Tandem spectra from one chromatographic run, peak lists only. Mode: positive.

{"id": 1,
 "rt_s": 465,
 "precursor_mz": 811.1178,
 "data": [[184.0735,0.177],[264.2684,0.160],[265.2716,0.170],[266.2788,0.056],[282.2840,0.043],[602.5922,0.057],[612.6030,0.041],[618.6158,0.049],[627.5932,0.065],[628.5989,0.092],[629.6068,0.105],[630.6170,1.000],[631.6205,0.253],[632.6185,0.073],[647.6186,0.064],[648.6290,0.815],[649.6284,0.353],[751.5773,0.084]]}

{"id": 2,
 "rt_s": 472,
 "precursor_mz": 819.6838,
 "data": [[184.0734,0.450],[185.0755,0.179],[186.0774,0.159],[622.6141,0.593],[640.6260,1.000],[802.6765,0.717]]}

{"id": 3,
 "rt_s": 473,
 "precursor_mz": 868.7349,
 "data": [[59.0627,0.025],[184.0728,0.020],[264.2667,0.032],[612.6046,0.035],[630.6180,0.126],[648.6287,0.019],[792.6718,0.283],[810.6830,0.081],[868.7318,1.000]]}

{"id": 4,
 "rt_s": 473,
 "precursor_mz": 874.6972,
 "data": [[184.0719,0.050],[689.6437,1.000],[816.6498,0.459]]}

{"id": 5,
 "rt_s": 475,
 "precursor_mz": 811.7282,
 "data": [[264.2687,0.146],[265.2725,0.106],[613.6126,0.193],[630.6194,0.115],[631.6223,0.521],[649.6343,0.087],[793.6756,1.000]]}

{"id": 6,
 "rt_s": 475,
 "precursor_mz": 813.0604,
 "data": [[184.0739,0.289],[264.2693,0.144],[265.2730,0.141],[266.2772,0.043],[614.6160,0.104],[630.6182,0.044],[631.6243,0.120],[632.6272,0.367],[650.6400,0.056],[794.6806,1.000],[795.6713,0.100]]}

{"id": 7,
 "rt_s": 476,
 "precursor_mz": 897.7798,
 "data": [[88.1145,0.039],[207.9978,0.114],[264.2725,0.054],[612.6111,0.059],[630.6215,0.166],[690.6371,0.054],[690.6577,0.035],[712.6324,0.412],[778.6014,0.034],[792.6720,0.423],[796.6656,0.110],[810.5970,0.041],[810.6808,0.261],[810.7211,0.050],[837.6588,0.045],[837.6925,0.080],[839.6933,0.052],[897.7856,1.000]]}

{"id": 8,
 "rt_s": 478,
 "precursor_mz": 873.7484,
 "data": [[184.0732,0.133],[635.6254,0.046],[687.6318,0.090],[688.6332,1.000],[689.6505,0.119],[797.6708,0.135],[815.7021,0.909]]}

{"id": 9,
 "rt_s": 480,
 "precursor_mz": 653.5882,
 "data": [[59.0621,0.059],[264.2685,0.179],[265.2687,0.121],[605.6070,0.043],[617.6062,0.275],[635.6173,1.000]]}

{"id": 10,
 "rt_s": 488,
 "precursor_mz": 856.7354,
 "data": [[59.0629,0.087],[184.0732,1.000],[264.2682,0.103],[600.6058,0.085],[618.6169,0.345],[636.6307,0.052],[658.6385,0.055],[659.5988,0.065],[676.6517,0.091],[694.6652,0.083],[780.6713,0.862],[796.5496,0.107],[798.6793,0.267],[838.7025,0.282],[853.9661,0.062]]}

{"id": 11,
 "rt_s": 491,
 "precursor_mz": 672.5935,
 "data": [[262.2483,0.084],[264.2690,0.128],[280.2664,0.056],[290.2826,0.097],[313.2544,0.124],[387.2883,0.236],[389.3015,0.119],[483.3781,0.066],[552.6049,0.098],[636.6285,0.093],[637.5584,0.324],[637.5889,0.051],[637.6189,0.042],[654.6213,0.803],[655.5677,1.000],[672.5917,0.645]]}

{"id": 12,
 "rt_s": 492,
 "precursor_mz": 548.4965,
 "data": [[107.0486,0.128],[149.0616,0.288],[167.0703,0.131],[205.1297,0.109],[219.1760,0.060],[419.3525,0.751],[424.4919,0.063],[475.4150,1.000],[531.4622,0.058],[531.4886,0.140],[548.5029,0.967]]}

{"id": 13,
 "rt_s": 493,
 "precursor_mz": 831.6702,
 "data": [[184.0729,0.101],[264.2686,0.044],[265.2715,0.054],[631.6210,0.073],[632.6280,0.073],[633.6290,0.161],[649.6335,0.077],[650.6356,0.095],[651.6394,0.198],[813.6924,0.865],[831.6794,1.000]]}

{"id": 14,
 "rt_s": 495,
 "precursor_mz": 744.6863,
 "data": [[354.4095,1.000],[603.5396,0.099],[744.6870,0.101]]}

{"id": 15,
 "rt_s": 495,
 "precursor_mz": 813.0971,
 "data": [[184.0726,0.122],[264.2679,0.277],[265.2728,0.183],[266.2754,0.064],[614.6224,0.070],[620.6218,0.043],[630.6202,0.108],[631.6241,0.150],[632.6309,1.000],[633.6375,0.088],[634.6446,0.113],[649.6293,0.058],[650.6420,0.786],[651.6557,0.057],[794.6852,0.190],[795.6816,0.050]]}

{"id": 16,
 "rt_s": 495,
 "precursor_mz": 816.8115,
 "data": [[124.9996,0.081],[184.0724,1.000],[185.0749,0.387],[798.6957,0.237],[814.0995,0.111]]}

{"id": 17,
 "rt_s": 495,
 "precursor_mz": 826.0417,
 "data": [[262.2508,0.082],[263.2543,0.077],[626.6246,0.044],[627.6329,0.112],[644.6426,0.084],[645.6392,0.368],[646.6456,0.051],[663.6503,0.066],[664.6492,0.046],[664.6765,0.041],[807.6889,1.000],[816.7029,0.041]]}

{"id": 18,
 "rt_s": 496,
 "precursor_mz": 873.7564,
 "data": [[184.0727,0.171],[688.6328,0.089],[815.7008,1.000]]}

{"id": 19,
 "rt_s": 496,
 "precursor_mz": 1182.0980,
 "data": [[354.4099,0.722],[424.4796,0.031],[424.4971,0.040],[828.6782,0.105],[1182.1002,1.000]]}

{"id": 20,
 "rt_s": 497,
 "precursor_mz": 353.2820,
 "data": [[74.0973,0.387],[127.0937,0.202],[270.1125,0.074],[293.1616,1.000],[336.2297,0.165],[353.2828,0.253]]}

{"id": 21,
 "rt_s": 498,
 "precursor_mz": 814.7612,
 "data": [[264.2690,0.124],[265.2723,0.120],[266.2759,0.045],[615.6273,0.048],[616.6315,0.144],[632.6343,0.071],[633.6388,0.151],[634.6413,0.427],[652.6526,0.069],[796.6929,1.000]]}

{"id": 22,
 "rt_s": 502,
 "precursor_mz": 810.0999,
 "data": [[252.2696,0.046],[264.2666,0.410],[282.2852,0.071],[294.3196,0.045],[307.3055,0.083],[384.4113,0.083],[392.2896,0.346],[419.3494,0.937],[421.3661,0.130],[618.5988,0.098],[630.6198,1.000],[632.6355,0.145],[648.6319,0.350],[648.6716,0.080],[669.5956,0.095],[669.6344,0.294],[792.6357,0.057],[792.6843,0.538]]}

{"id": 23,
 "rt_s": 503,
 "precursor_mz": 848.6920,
 "data": [[184.0734,0.063],[185.0768,0.032],[186.0779,0.028],[187.0805,0.009],[650.6586,0.013],[651.6464,0.074],[663.6204,0.023],[668.6547,0.034],[669.6600,0.206],[831.7081,0.204],[848.6938,1.000]]}

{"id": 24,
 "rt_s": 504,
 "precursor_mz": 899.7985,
 "data": [[88.1136,0.080],[184.0740,0.218],[185.0758,0.067],[264.2716,0.107],[614.6198,0.074],[632.6337,0.430],[650.6366,0.079],[714.6634,0.085],[794.6899,1.000],[812.7029,0.578],[839.7096,0.235],[841.7263,0.098]]}

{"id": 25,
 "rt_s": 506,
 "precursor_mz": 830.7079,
 "data": [[184.0732,0.187],[185.0755,0.024],[632.6345,0.029],[650.6456,0.308],[668.6570,0.500],[688.6331,0.029],[689.6362,0.229],[795.6926,0.024],[812.6876,0.078],[813.7037,0.021],[830.7104,1.000]]}

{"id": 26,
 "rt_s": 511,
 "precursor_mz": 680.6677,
 "data": [[383.3155,0.222],[407.3153,0.314],[439.2072,0.043],[495.2652,0.194],[551.3286,0.198],[575.5001,0.332],[607.3922,0.311],[662.6428,0.041],[663.4546,1.000],[680.6747,0.042]]}

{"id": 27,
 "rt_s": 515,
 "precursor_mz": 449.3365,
 "data": [[59.0639,0.661],[321.2085,0.168],[322.2127,0.061],[355.4170,0.052],[449.3348,1.000]]}

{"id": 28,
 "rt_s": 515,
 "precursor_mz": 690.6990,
 "data": [[59.0634,0.228],[203.1774,0.061],[254.2501,0.110],[269.2233,0.102],[282.2804,0.082],[287.2382,0.204],[308.2939,0.091],[311.2549,0.089],[315.2712,0.106],[341.3038,0.294],[361.2780,0.282],[369.3365,1.000],[389.3095,0.270],[575.4941,0.238],[632.6440,0.135],[655.5626,0.449],[655.5969,0.130],[673.5766,0.905]]}

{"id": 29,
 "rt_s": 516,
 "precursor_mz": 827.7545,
 "data": [[264.2688,0.122],[265.2718,0.080],[629.6426,0.125],[646.6504,0.073],[647.6534,0.407],[665.6627,0.060],[809.7066,1.000]]}

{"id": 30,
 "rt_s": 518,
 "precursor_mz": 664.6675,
 "data": [[264.2679,0.191],[341.3068,0.188],[383.1332,0.057],[439.1998,0.076],[440.2038,0.148],[495.2632,0.325],[496.2724,0.571],[549.4928,0.087],[551.3295,0.199],[552.3326,0.600],[608.3950,1.000],[616.6421,0.059],[628.6601,0.055],[629.5316,0.084],[629.5588,0.123],[646.6492,0.792],[647.5580,0.084],[664.6639,0.918]]}

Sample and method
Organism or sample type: Mus musculus
Material: dorsal root ganglia
Strain: C57BL/6
Treatment: high-fat diet plus streptozotocin
Time: 24 weeks of age
Title: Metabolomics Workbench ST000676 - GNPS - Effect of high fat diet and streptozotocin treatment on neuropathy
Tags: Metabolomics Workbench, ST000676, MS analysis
